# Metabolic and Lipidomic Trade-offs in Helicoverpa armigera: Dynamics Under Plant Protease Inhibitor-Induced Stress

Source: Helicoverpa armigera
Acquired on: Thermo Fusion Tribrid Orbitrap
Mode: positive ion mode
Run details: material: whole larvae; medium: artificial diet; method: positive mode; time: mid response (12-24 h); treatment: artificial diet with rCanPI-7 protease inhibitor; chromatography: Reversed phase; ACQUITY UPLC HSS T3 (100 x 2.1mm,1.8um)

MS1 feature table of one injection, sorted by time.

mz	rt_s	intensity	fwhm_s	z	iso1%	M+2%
707.554	439	7.0e4	20	1	48	-
752.482	439	5.6e4	24	1	53	-
1036.685	441	1.0e6	11	1	54	19
739.602	441	3.7e5	13	1	50	-
1058.666	443	8.4e5	13	1	64	21
790.555	443	6.5e5	33	-	-	-
795.532	443	2.5e5	24	-	-	-
359.313	443	2.1e5	16	1	18	-
806.549	443	1.8e5	16	1	39	-
593.439	443	1.7e5	13	2	64	-
341.303	443	1.7e5	20	1	21	-
1080.648	443	1.6e5	13	1	50	21
456.403	443	1.6e5	22	-	-	-
593.474	443	1.4e5	29	1	43	-
615.953	443	1.0e5	9	-	-	-
437.339	443	9.4e4	15	1	30	-
816.512	443	8.9e4	29	-	-	-
761.514	443	8.4e4	28	-	-	-
443.265	443	7.9e4	15	-	-	-
1102.630	443	7.7e4	13	1	46	-
511.252	443	7.1e4	15	-	-	-
648.386	443	6.7e4	11	1	37	-
537.295	443	6.1e4	13	-	-	-
298.308	443	5.6e4	16	-	-	-
333.165	443	5.2e4	51	-	-	-
611.424	443	4.3e4	55	-	-	-
828.532	443	4.1e4	33	1	79	-
780.549	444	2.4e5	16	1	51	-
820.543	444	1.4e5	22	-	-	-
507.363	444	7.0e4	16	-	-	-
502.407	444	6.2e4	13	-	-	-
571.425	446	1.2e5	13	1	26	-
482.454	448	1.1e5	40	1	34	-
948.614	448	6.5e4	11	1	75	-
358.306	448	6.3e4	9	-	-	-
953.570	448	4.3e4	9	1	58	-
744.514	448	4.1e4	22	-	-	-
725.503	450	4.4e5	13	1	44	-
832.565	450	3.5e5	20	1	49	-
336.324	450	2.0e5	22	1	27	-
